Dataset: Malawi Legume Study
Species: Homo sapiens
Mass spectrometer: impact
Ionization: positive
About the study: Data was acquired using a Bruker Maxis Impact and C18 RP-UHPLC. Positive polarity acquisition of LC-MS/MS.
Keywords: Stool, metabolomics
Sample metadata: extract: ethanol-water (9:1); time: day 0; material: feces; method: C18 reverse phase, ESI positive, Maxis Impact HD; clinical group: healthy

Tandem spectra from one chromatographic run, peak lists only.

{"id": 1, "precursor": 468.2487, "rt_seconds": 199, "mz_values": [468.2469,466.2283,345.1649,344.1714,343.1624,343.1407,329.1459,285.1594,283.1370,271.1416,269.1278,249.1613,211.1269,124.9228], "intensity_values": [766,86,211,1000,123,86,99,289,125,151,86,85,81,83]}

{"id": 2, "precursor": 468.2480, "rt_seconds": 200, "mz_values": [468.2502,466.2342,346.1768,345.1795,344.1740,343.1622,302.1600,285.1589,272.1506,225.1394,212.1307,211.1249,150.0513,118.0010], "intensity_values": [690,65,107,209,1000,243,43,196,59,58,71,43,45,43]}

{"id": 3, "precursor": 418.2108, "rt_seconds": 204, "mz_values": [418.2105,389.7986,384.1310,343.1601,296.1444,295.1404,294.1354,294.0996,249.1393,236.1228,233.1052,170.9707,130.0708,129.1013], "intensity_values": [846,89,125,96,135,208,1000,73,83,79,152,73,77,85]}

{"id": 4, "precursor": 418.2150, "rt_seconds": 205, "mz_values": [418.2095,403.1003,355.1254,295.1411,294.1350,249.1404,235.1230,233.1071,221.1066,219.0960,188.1131,136.0321,120.0790,107.0782], "intensity_values": [1000,78,68,239,878,107,75,119,85,72,67,65,82,62]}

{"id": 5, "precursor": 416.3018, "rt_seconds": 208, "mz_values": [416.2979,413.7058,404.9840,350.0952,295.1360,294.1371,293.1396,249.1413,201.0904,181.1034,166.0875,152.0618,113.0991,108.0794], "intensity_values": [461,77,79,82,192,1000,94,399,87,77,168,91,89,91]}

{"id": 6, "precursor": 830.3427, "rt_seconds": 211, "mz_values": [830.3419,615.9688,593.5320,573.1230,537.5229,530.1812,528.1821,403.0986,391.1004,305.1776,304.1650,303.1699,181.1044,180.1001], "intensity_values": [351,106,85,76,76,85,542,112,112,79,166,1000,196,681]}

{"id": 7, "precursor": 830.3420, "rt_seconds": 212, "mz_values": [830.3422,610.2213,555.0394,535.8133,531.9946,529.1757,528.1717,440.1750,403.0971,304.1732,303.1711,233.9595,181.1061,180.1017], "intensity_values": [79,64,49,49,73,56,92,70,176,137,652,46,113,1000]}

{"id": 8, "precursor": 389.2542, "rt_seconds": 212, "mz_values": [389.2530,358.0135,350.6606,342.1346,341.0616,325.1320,311.9420,281.0438,266.1373,241.8816,208.8659,198.1455,149.0585,137.0571], "intensity_values": [1000,104,95,98,104,126,107,114,209,141,107,110,95,101]}

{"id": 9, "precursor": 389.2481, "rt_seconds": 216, "mz_values": [389.2522,387.2376,382.1262,379.1454,371.2582,343.1793,270.9170,257.0878,255.0904,206.1129,199.1502,180.0502,168.1049,158.8721], "intensity_values": [1000,166,31,40,68,31,36,32,43,32,29,31,33,36]}

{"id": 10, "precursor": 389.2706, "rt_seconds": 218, "mz_values": [387.2353,372.2585,371.2577,354.2529,353.2463,335.2365,271.1698,247.1556,211.1452,209.1303,197.1314,187.1510,171.1157,145.1030], "intensity_values": [213,331,1000,314,993,199,95,91,128,98,125,94,122,104]}

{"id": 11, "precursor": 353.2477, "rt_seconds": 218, "mz_values": [353.2447,335.2320,296.1146,282.1339,252.1894,242.0623,240.1210,229.1687,222.0455,157.0989,145.0990,133.0898,125.0863,124.0700], "intensity_values": [1000,200,97,100,137,97,107,127,107,147,130,103,110,160]}

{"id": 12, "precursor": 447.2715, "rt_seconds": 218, "mz_values": [447.2696,431.3363,430.3307,428.3298,390.1011,285.9792,272.1823,246.9452,206.1257,160.9960,138.0886,128.1123,128.0672,94.0656], "intensity_values": [1000,193,689,71,54,79,52,66,62,59,54,50,150,66]}

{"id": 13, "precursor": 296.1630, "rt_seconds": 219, "mz_values": [296.1620,286.1585,285.1574,284.1608,270.1306,211.1250,197.1166,196.1046,190.1043,180.1045,136.0784,126.0926,125.0832,124.0773], "intensity_values": [978,106,209,81,81,133,103,94,92,94,115,90,530,1000]}

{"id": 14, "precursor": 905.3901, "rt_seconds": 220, "mz_values": [905.3895,841.2206,837.0921,715.6607,647.5079,637.4202,537.1545,531.4258,528.5108,495.1837,484.1179,469.0899,247.0420,140.0663], "intensity_values": [1000,78,87,95,101,118,78,92,104,84,101,87,78,75]}

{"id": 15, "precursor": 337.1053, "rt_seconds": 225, "mz_values": [337.1024,325.1565,324.1414,318.1360,316.3307,315.1425,314.7592,305.2271,297.0825,235.9681,227.0945,201.0810,126.0900,91.0603], "intensity_values": [1000,18,164,17,16,23,15,14,17,17,15,14,37,17]}

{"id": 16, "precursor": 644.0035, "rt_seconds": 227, "mz_values": [644.0052,640.9934,625.8384,601.0906,590.1533,572.7142,520.1373,509.5432,501.1835,480.1640,434.1694,279.9947,204.0879,180.1028], "intensity_values": [1000,93,74,76,87,90,95,74,76,74,79,112,74,120]}

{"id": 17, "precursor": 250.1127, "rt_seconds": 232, "mz_values": [250.1109,234.9474,223.1088,208.1042,207.0327,205.1111,194.0459,184.0472,183.1159,183.0545,182.0469,140.0249,134.0405,97.9645], "intensity_values": [1000,76,136,76,104,82,104,171,82,98,772,89,184,101]}

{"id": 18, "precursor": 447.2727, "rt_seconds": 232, "mz_values": [447.2737,445.1633,429.3289,353.9611,331.2204,320.0880,301.1328,274.1269,258.0541,218.9561,165.0412,163.0993,161.1308,93.0733], "intensity_values": [1000,161,76,92,72,85,76,94,96,72,76,83,94,67]}

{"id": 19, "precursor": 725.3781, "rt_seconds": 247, "mz_values": [591.3068,456.1931,435.2091,344.1692,343.1632,334.1824,333.1844,209.0969,208.0958,206.0828,190.0807,180.1002,162.0863,140.0272], "intensity_values": [362,80,206,98,417,89,188,176,1000,110,174,89,98,87]}

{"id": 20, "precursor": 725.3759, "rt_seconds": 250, "mz_values": [592.3277,591.3378,500.4329,489.1421,436.2073,345.1802,343.1658,333.1848,310.1230,292.1211,274.1074,208.0966,180.1046,162.0931], "intensity_values": [83,174,81,88,113,93,429,140,79,97,144,1000,88,124]}

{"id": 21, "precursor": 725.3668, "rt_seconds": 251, "mz_values": [591.3068,435.2037,345.0514,344.1652,343.1652,333.1807,332.2029,292.1154,264.1245,209.0721,208.0962,180.1013,162.0930,144.9993], "intensity_values": [76,114,76,121,298,160,65,69,61,67,1000,61,93,61]}

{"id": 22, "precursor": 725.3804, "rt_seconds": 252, "mz_values": [592.3211,591.3170,435.2090,399.1577,375.1817,355.2708,344.1677,343.1676,333.1856,310.1292,266.0232,209.0945,208.0956,162.0881], "intensity_values": [71,132,241,75,67,85,144,318,261,227,71,77,1000,130]}

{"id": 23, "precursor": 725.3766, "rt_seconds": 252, "mz_values": [591.3212,540.3088,435.2100,411.3470,389.0768,344.1769,343.1632,333.1834,310.1251,292.1104,265.1194,209.0979,208.0966,180.1022], "intensity_values": [220,99,235,99,99,116,448,190,110,112,97,164,1000,99]}

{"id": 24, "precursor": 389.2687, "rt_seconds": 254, "mz_values": [389.2664,372.2599,371.2599,354.2512,353.2484,336.2412,335.2361,317.2255,272.1701,271.1694,245.1531,193.1232,169.0995,95.0870], "intensity_values": [533,164,577,246,1000,120,366,76,67,109,113,154,78,80]}

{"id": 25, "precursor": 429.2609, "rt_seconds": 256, "mz_values": [429.2619,427.2763,427.0656,381.2203,380.0607,365.1610,357.1683,356.9796,345.1464,344.1100,343.1570,324.1411,185.0828,161.0147], "intensity_values": [1000,90,95,76,76,64,69,76,67,86,76,64,69,62]}

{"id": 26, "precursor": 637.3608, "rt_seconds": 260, "mz_values": [581.2720,535.8434,515.2333,512.7463,511.2082,347.1956,344.1707,321.1496,247.9367,241.0795,222.1109,206.1214,180.1024,80.0559], "intensity_values": [128,123,107,137,112,1000,112,98,101,98,560,169,137,101]}

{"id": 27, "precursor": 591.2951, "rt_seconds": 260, "mz_values": [589.2998,468.2415,467.2394,466.2311,465.2223,464.2241,346.1889,345.1741,344.1692,343.1645,303.1735,301.1523,299.1407,180.1046], "intensity_values": [123,49,88,140,56,61,52,38,322,1000,199,236,60,196]}

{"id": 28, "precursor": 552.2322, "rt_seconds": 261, "mz_values": [549.3723,530.2159,529.2144,511.2042,509.2023,494.2010,493.1830,432.2590,431.2411,414.2389,413.2385,413.1498,395.2260,385.1029], "intensity_values": [188,338,1000,229,166,146,220,137,188,172,341,182,373,137]}

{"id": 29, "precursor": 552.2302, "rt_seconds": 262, "mz_values": [530.2221,529.2164,529.1631,511.2088,494.1954,493.1929,449.2518,431.2450,414.2351,413.2348,395.2238,175.1518,147.1151,135.1172], "intensity_values": [293,1000,104,243,100,273,96,252,127,452,272,76,93,92]}

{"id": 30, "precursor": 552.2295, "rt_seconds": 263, "mz_values": [547.2245,531.2106,530.2172,529.2163,529.1578,511.2057,494.1894,493.1930,431.2471,414.2395,413.2365,411.2169,395.2234,251.0906], "intensity_values": [69,108,279,1000,66,391,69,208,269,65,460,78,139,73]}

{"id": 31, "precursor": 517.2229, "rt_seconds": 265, "mz_values": [517.2196,484.0701,390.6849,353.2316,341.1743,282.2377,227.0354,206.9299,202.9923,179.0158,176.1521,160.9469,144.9347,142.9386], "intensity_values": [893,104,110,123,114,89,92,104,89,98,98,230,129,1000]}

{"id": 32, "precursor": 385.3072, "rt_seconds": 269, "mz_values": [385.3125,383.2540,366.0097,361.0531,349.2881,325.3402,323.0308,241.1889,227.1733,159.1152,144.1003,117.0760,109.1028,107.0794], "intensity_values": [1000,142,119,119,171,152,113,148,119,203,152,119,206,110]}

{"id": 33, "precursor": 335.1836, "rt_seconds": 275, "mz_values": [335.1845,333.1605,294.0271,265.9418,264.8192,228.1588,206.1039,195.1118,189.0094,180.1046,161.1371,144.0901,134.9280,95.0852], "intensity_values": [1000,77,83,95,80,83,77,110,101,74,98,74,77,83]}

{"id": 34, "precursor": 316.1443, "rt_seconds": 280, "mz_values": [316.1406,303.1710,258.0627,242.0678,240.0557,222.0428,204.0290,196.0655,181.1060,180.1008,178.0532,149.0587,124.0773,121.0879], "intensity_values": [49,337,181,87,412,117,62,68,63,1000,69,197,218,67]}

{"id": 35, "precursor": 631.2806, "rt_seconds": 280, "mz_values": [631.2812,508.2115,506.1913,400.1254,399.1237,366.1420,365.1417,359.1269,347.1288,329.1271,303.1721,254.0677,240.0550,180.1012], "intensity_values": [1000,65,64,78,64,124,316,138,456,71,133,87,146,155]}

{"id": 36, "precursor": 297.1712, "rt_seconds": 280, "mz_values": [291.1707,235.1309,197.1043,180.1012,179.0954,172.0868,167.0890,166.0868,164.0695,154.0766,131.0733,126.0911,125.0838,124.0782], "intensity_values": [184,261,93,728,125,184,136,1000,178,766,246,503,235,178]}

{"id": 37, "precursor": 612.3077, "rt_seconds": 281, "mz_values": [490.2315,367.1643,365.1403,347.1248,343.1659,326.1542,325.1526,314.1552,313.1528,303.1696,202.0845,190.0851,180.1025,146.0585], "intensity_values": [108,44,90,88,46,87,406,111,1000,200,501,65,207,93]}

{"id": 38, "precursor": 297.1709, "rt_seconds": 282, "mz_values": [291.1754,271.1434,235.1312,181.1045,180.1026,179.0954,167.0877,166.0865,154.0753,136.0757,131.0727,126.0913,125.0829,124.0766], "intensity_values": [198,113,498,124,477,163,127,1000,389,102,360,602,281,167]}

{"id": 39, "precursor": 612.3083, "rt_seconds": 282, "mz_values": [490.2312,367.1621,347.1254,326.1542,325.1515,314.1521,313.1523,304.1747,303.1703,281.1655,202.0846,190.0840,180.1024,146.0571], "intensity_values": [140,47,60,49,471,112,1000,61,170,61,457,69,244,62]}

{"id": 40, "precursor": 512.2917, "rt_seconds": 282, "mz_values": [467.2615,365.1383,347.1292,316.1448,303.1738,269.1335,240.0567,223.0663,222.0468,204.0273,181.1039,180.1017,159.1187,124.0751], "intensity_values": [105,290,186,1000,288,86,120,82,99,89,87,688,94,99]}

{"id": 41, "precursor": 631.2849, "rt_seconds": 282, "mz_values": [631.2820,508.2076,400.1296,399.1268,377.1347,365.1375,359.1212,348.1345,347.1270,345.1444,342.1303,329.1158,240.0558,222.0410], "intensity_values": [1000,498,216,173,162,680,157,264,731,208,188,279,206,165]}

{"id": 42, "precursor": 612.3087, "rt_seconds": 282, "mz_values": [511.1999,490.2313,468.2462,367.1631,326.1501,325.1529,314.1540,313.1534,303.1707,203.0873,202.0827,190.0829,180.1007,146.0585], "intensity_values": [68,92,49,107,62,466,104,1000,270,84,579,72,204,71]}

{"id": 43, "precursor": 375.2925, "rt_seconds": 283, "mz_values": [373.2755,358.2807,357.2760,356.2965,355.2657,339.2654,240.0524,201.1583,195.1413,177.1288,175.1505,161.1330,149.1344,145.0993], "intensity_values": [143,277,1000,128,344,149,155,137,166,163,198,271,146,152]}

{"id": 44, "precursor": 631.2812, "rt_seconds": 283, "mz_values": [631.2774,508.2010,453.2083,401.1476,369.1293,365.1388,348.1330,347.1279,345.1370,329.1194,297.1663,240.0486,222.0496,180.1047], "intensity_values": [1000,127,153,130,130,643,159,294,196,172,119,214,127,275]}

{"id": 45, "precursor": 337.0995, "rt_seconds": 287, "mz_values": [335.1934,316.1385,304.1660,303.1686,295.1378,272.9921,243.9990,241.0562,240.0517,221.0956,196.0632,180.1028,166.0846,149.1700], "intensity_values": [214,383,169,633,173,144,148,218,350,169,210,1000,185,156]}

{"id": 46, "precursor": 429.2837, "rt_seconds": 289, "mz_values": [429.2838,427.3532,414.3085,413.3006,413.2729,382.1662,349.2585,309.0734,297.1376,242.0380,220.0141,215.1793,191.1195,129.1063], "intensity_values": [1000,80,90,104,78,78,90,95,102,80,75,109,73,78]}

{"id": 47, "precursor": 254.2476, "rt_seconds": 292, "mz_values": [254.2452,230.9054,224.2529,214.1047,194.1368,183.1749,168.0850,165.0673,155.0002,141.0204,104.0081,96.0913,95.0888,82.0688], "intensity_values": [1000,73,107,77,90,70,110,73,97,83,70,60,73,87]}

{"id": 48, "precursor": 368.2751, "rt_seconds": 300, "mz_values": [368.2780,336.3370,335.0219,322.1790,293.0757,267.0131,264.9598,252.1903,207.1734,179.0171,163.1520,144.0996,95.0872,85.0303], "intensity_values": [1000,103,110,131,107,131,120,107,120,120,131,168,155,192]}

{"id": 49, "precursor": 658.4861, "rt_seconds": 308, "mz_values": [638.0900,541.1024,465.3465,426.0303,425.3077,349.2614,291.2147,254.8787,251.1610,233.1726,175.1348,124.0754,118.0932,117.0915], "intensity_values": [130,117,151,94,107,97,167,104,100,237,646,107,258,1000]}

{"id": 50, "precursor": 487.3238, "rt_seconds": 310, "mz_values": [487.3277,465.2322,454.0058,439.5193,438.2033,424.8937,407.1725,389.6588,366.2339,321.2021,217.8358,162.1146,131.0537,114.0541], "intensity_values": [1000,109,118,150,80,83,102,96,83,83,115,527,80,86]}

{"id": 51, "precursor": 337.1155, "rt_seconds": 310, "mz_values": [317.1382,312.0765,310.1852,309.1778,303.1672,292.1872,285.0488,242.2008,229.9974,229.1571,222.2142,219.1753,186.9942,139.0998], "intensity_values": [658,631,947,894,763,684,658,631,1000,894,684,842,631,658]}

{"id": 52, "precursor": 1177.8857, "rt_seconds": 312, "mz_values": [787.6013,786.5988,785.5952,376.2950,375.2893,359.2857,358.2825,357.2791,339.2673], "intensity_values": [46,138,304,26,85,30,258,1000,26]}

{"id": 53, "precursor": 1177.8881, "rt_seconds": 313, "mz_values": [787.6099,786.6037,785.5894,767.5918,749.5673,393.2973,375.2890,359.2856,358.2818,357.2790,357.2137,339.2728,195.1374,193.1223], "intensity_values": [40,129,282,50,22,34,119,43,186,1000,24,69,24,24]}

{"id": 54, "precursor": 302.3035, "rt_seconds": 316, "mz_values": [302.3029,300.3065,284.2979,268.0556,262.9314,260.9684,247.9833,241.2713,201.2491,199.0353,185.1051,180.0966,161.0171,95.0766], "intensity_values": [1000,82,77,65,70,75,82,72,113,80,67,96,65,70]}

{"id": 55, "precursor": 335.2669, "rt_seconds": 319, "mz_values": [335.2649,317.1113,316.1401,312.0705,296.2576,287.1993,282.1336,259.3212,241.9801,239.2560,207.1120,162.1080,156.9818,124.0736], "intensity_values": [1000,61,46,45,52,66,45,41,53,45,45,45,100,53]}

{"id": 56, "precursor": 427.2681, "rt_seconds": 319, "mz_values": [427.2693,425.2208,408.2539,394.9895,346.8788,327.2589,286.2481,285.2424,208.1586,151.0744,146.0990,144.9910,87.0271,84.0835], "intensity_values": [249,78,99,72,70,75,86,1000,70,70,67,64,78,70]}

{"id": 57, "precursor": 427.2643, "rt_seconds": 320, "mz_values": [408.2414,367.6536,343.0042,286.2480,285.2480,258.2255,255.2577,254.2442,229.2285,218.0549,216.0646,155.0087,119.0846,85.0301], "intensity_values": [283,159,133,541,1000,146,180,266,146,146,210,154,193,279]}

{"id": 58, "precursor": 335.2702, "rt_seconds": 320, "mz_values": [333.2076,331.2159,330.9284,299.1301,278.9618,235.0840,233.1471,227.9476,189.1253,166.8705,164.0835,151.0777,97.1009,89.0623], "intensity_values": [925,566,472,547,472,622,434,566,698,415,622,1000,566,396]}

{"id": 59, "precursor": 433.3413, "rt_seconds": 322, "mz_values": [433.3394,413.3058,398.3175,397.3101,396.2977,395.2960,387.0154,375.0779,299.2381,203.1187,201.1252,199.1254,163.0778,133.0666], "intensity_values": [1000,73,51,121,145,141,56,44,44,54,46,49,46,65]}

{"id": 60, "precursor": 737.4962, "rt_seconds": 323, "mz_values": [737.5044,716.2288,695.0199,689.8156,670.1381,612.3936,467.9761,437.1947,409.0290,371.2006,329.1189,220.0965,177.1137,136.0065], "intensity_values": [1000,109,153,102,99,88,88,156,116,102,85,122,99,99]}

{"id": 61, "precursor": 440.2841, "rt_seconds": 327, "mz_values": [438.3185,422.7614,398.2498,372.2489,300.2655,299.2562,297.2321,261.2415,246.0903,199.1506,192.9671,144.1022,109.1032,85.1019], "intensity_values": [339,72,72,75,404,1000,75,127,72,85,82,100,77,77]}

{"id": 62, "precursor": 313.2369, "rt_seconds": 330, "mz_values": [313.2339,297.2553,296.2690,294.3372,293.2139,290.1371,288.9219,269.1112,205.0315,193.1600,159.9676,149.0598,81.0415,76.0250], "intensity_values": [1000,44,54,45,56,61,40,54,42,51,59,495,64,40]}

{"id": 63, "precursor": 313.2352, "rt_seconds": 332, "mz_values": [313.2337,311.2194,311.1840,303.0454,301.9169,297.2341,293.8145,290.8406,289.0233,279.2221,243.2089,149.0593,132.9655,125.0970], "intensity_values": [1000,153,121,96,96,99,96,96,83,96,83,569,99,112]}

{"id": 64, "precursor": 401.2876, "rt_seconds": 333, "mz_values": [401.2876,399.3116,384.3116,373.2213,371.2315,341.2922,304.0056,229.1629,227.1792,207.1674,184.0334,182.9694,156.0311,143.0751], "intensity_values": [1000,143,55,52,52,72,50,49,57,50,54,66,49,64]}

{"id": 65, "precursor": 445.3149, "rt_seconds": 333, "mz_values": [445.3165,443.3036,426.3286,420.1656,419.1548,412.2527,380.0294,377.0212,359.2308,290.1110,280.9892,243.9275,229.1662,160.0177], "intensity_values": [1000,72,149,86,97,69,75,86,89,95,86,86,112,69]}

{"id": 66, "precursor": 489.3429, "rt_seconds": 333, "mz_values": [489.3432,475.2563,472.5071,445.9906,433.5278,430.2839,420.1945,312.0908,276.1370,258.9523,242.9901,240.9932,171.0312,170.0609], "intensity_values": [1000,80,80,98,80,98,77,86,80,89,74,104,83,89]}

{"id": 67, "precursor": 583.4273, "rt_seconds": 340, "mz_values": [583.4235,485.3028,348.2181,347.2091,331.2046,330.2041,329.1999,312.1890,311.1902,294.1816,293.1784,207.1039,181.0989,168.8166], "intensity_values": [1000,19,101,396,19,130,690,78,581,33,92,19,20,20]}

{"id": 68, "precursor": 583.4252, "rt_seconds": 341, "mz_values": [583.4265,549.9216,349.2201,348.2115,347.2113,337.0990,333.1893,330.2062,329.1994,313.2033,312.1940,311.1911,293.1817,162.0737], "intensity_values": [917,29,31,128,614,32,42,157,1000,34,100,548,168,33]}

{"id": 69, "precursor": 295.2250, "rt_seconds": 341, "mz_values": [295.2254,279.2318,277.2203,256.2365,255.2311,250.9270,245.0498,237.2192,219.1741,195.1752,167.1439,155.0903,120.0935,109.1110], "intensity_values": [1000,53,47,76,100,43,52,137,44,78,53,49,44,71]}

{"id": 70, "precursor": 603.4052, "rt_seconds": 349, "mz_values": [603.4079,600.3392,582.4062,581.3067,572.4869,557.2837,521.2706,461.1812,455.2073,381.1163,211.1216,172.9405,136.9211,95.0867], "intensity_values": [1000,79,77,77,125,122,94,94,74,92,84,71,110,79]}

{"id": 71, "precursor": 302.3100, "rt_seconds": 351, "mz_values": [302.3055,300.2885,285.2984,284.2968,283.2807,282.2805,271.2765,270.2771,254.2877,240.2711,171.9712,117.1043,95.0876,81.0714], "intensity_values": [1000,478,319,767,124,195,97,186,271,97,112,106,121,156]}

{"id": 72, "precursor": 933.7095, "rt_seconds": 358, "mz_values": [637.4645,636.4624,635.4576,373.2278,357.2224,356.2198,355.2163,343.2226,338.2101,337.2062,320.1969,319.1954,261.1012,243.0909], "intensity_values": [82,374,915,110,23,208,1000,170,108,507,21,90,64,65]}

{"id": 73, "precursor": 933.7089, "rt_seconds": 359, "mz_values": [637.4651,636.4617,635.4580,373.2278,357.2207,356.2203,355.2163,343.2228,338.2090,337.2058,319.1958,261.1011,243.0915], "intensity_values": [81,382,927,99,25,178,1000,184,113,495,78,79,46]}

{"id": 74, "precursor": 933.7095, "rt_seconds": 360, "mz_values": [639.4526,637.4660,636.4601,635.4579,373.2265,357.2201,356.2200,355.2166,343.2228,338.2090,337.2060,319.1965,261.1012,243.0914], "intensity_values": [21,72,428,1000,93,37,196,995,154,81,517,81,98,60]}

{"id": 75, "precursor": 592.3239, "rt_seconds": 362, "mz_values": [592.3253,467.2287,466.2341,343.1667,304.1746,303.1695,302.1567,301.1557,300.1443,299.1393,289.1564,273.1628,181.1060,180.1021], "intensity_values": [86,26,94,100,52,384,139,1000,60,146,34,67,37,383]}

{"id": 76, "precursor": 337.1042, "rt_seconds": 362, "mz_values": [337.1048,335.2783,318.9669,301.1565,298.0801,289.1497,269.0961,243.0916,230.1410,207.1416,200.1845,132.0289,119.0195,109.0987], "intensity_values": [1000,32,26,44,28,38,24,26,30,28,39,31,28,25]}

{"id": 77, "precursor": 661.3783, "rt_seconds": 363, "mz_values": [661.3807,659.4467,659.1453,555.2388,388.1517,338.9944,315.2832,307.1760,261.1051,259.0714,248.9723,237.0651,156.9850,135.8683], "intensity_values": [1000,47,77,48,52,43,45,48,73,60,42,47,40,40]}

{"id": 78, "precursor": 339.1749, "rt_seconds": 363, "mz_values": [339.1795,337.2080,337.1853,337.1057,329.1446,324.3306,320.3253,284.0802,228.0533,197.0871,195.0100,174.0589,95.0909,85.0276], "intensity_values": [80,68,65,1000,57,43,31,37,33,35,33,35,39,28]}

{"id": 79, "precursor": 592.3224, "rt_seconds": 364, "mz_values": [592.3237,467.2390,466.2316,343.1656,304.1695,303.1701,302.1584,301.1543,299.1428,273.1610,227.1191,214.1464,181.1073,180.1031], "intensity_values": [86,48,83,104,79,264,144,1000,103,62,30,25,33,284]}

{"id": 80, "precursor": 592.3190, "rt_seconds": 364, "mz_values": [592.3224,467.2379,466.2353,343.1688,304.1741,303.1715,302.1592,301.1560,299.1379,273.1602,227.1173,181.1037,180.1024,124.0745], "intensity_values": [48,28,111,110,78,414,165,1000,96,45,33,46,389,28]}

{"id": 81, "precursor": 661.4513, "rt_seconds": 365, "mz_values": [661.4498,625.3873,522.5414,448.1620,432.6686,372.1595,327.1084,312.3012,291.3060,234.1653,225.1234,204.0905,186.9303,118.0020], "intensity_values": [1000,101,119,98,101,128,113,98,110,83,80,156,89,92]}

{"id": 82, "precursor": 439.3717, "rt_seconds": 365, "mz_values": [439.3675,387.8103,382.2640,380.3171,300.2647,299.2566,292.0552,267.2187,233.1132,216.0581,197.0132,116.0741,109.1007,97.1047], "intensity_values": [1000,84,74,126,136,193,79,84,79,102,79,84,77,74]}

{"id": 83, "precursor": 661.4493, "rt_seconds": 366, "mz_values": [661.4510,640.7515,523.4714,522.5244,406.3355,313.2715,298.2717,268.1073,252.2070,252.1102,229.1630,163.0728,156.9872,139.0443], "intensity_values": [1000,96,87,81,72,78,99,72,111,90,260,84,72,72]}

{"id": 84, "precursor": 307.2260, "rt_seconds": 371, "mz_values": [307.2260,305.2453,305.1393,291.2289,286.1613,265.2161,262.9634,253.9438,192.1834,180.9495,171.0800,153.0504,143.0175,132.0752], "intensity_values": [1000,94,54,64,67,94,144,74,70,64,57,74,64,94]}

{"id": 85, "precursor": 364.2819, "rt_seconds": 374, "mz_values": [364.2861,349.3186,342.2492,305.1725,231.0018,225.0732,224.2380,213.0209,163.1271,158.9587,155.0734,121.0778,111.1162,95.0831], "intensity_values": [1000,118,89,81,84,81,76,79,68,68,71,84,68,84]}

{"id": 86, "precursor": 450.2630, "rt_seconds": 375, "mz_values": [432.2940,432.2574,313.2779,297.2977,296.2967,279.2854,278.2833,238.1233,215.1710,173.0214,125.0077,95.0852,93.0725,81.0712], "intensity_values": [399,136,384,143,372,322,1000,147,128,298,136,147,132,217]}

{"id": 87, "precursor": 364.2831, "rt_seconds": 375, "mz_values": [364.2845,346.3285,345.3247,329.2680,321.6508,307.2704,258.1516,256.0889,226.9445,203.1350,152.0988,149.1074,115.0838,109.1001], "intensity_values": [1000,257,187,91,91,97,82,79,94,88,109,124,103,79]}

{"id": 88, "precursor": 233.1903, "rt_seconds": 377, "mz_values": [233.1887,218.0752,211.2131,211.1130,197.1264,190.0457,188.1201,175.0139,170.1199,168.0300,155.9740,149.0174,136.0610,133.0975], "intensity_values": [1000,64,66,57,71,77,71,62,57,68,71,88,71,57]}

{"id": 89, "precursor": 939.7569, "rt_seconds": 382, "mz_values": [641.4963,640.4926,639.4896,376.2462,375.2427,358.2362,357.2325,345.2383,340.2253,339.2220,321.2116], "intensity_values": [89,392,1000,38,205,93,430,179,68,371,81]}

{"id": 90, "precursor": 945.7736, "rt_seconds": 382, "mz_values": [647.5146,646.5106,645.5062,643.4841,641.4946,640.4947,639.4886,358.2360,357.2303,347.2451,346.2419,345.2383,340.2277,339.2226], "intensity_values": [23,109,259,26,73,72,29,26,28,22,215,1000,24,30]}

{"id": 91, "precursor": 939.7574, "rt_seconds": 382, "mz_values": [645.5063,642.4944,641.4958,640.4933,639.4902,376.2467,375.2430,358.2354,357.2318,345.2388,340.2251,339.2218,321.2117], "intensity_values": [22,21,99,371,1000,49,206,81,469,246,71,380,64]}
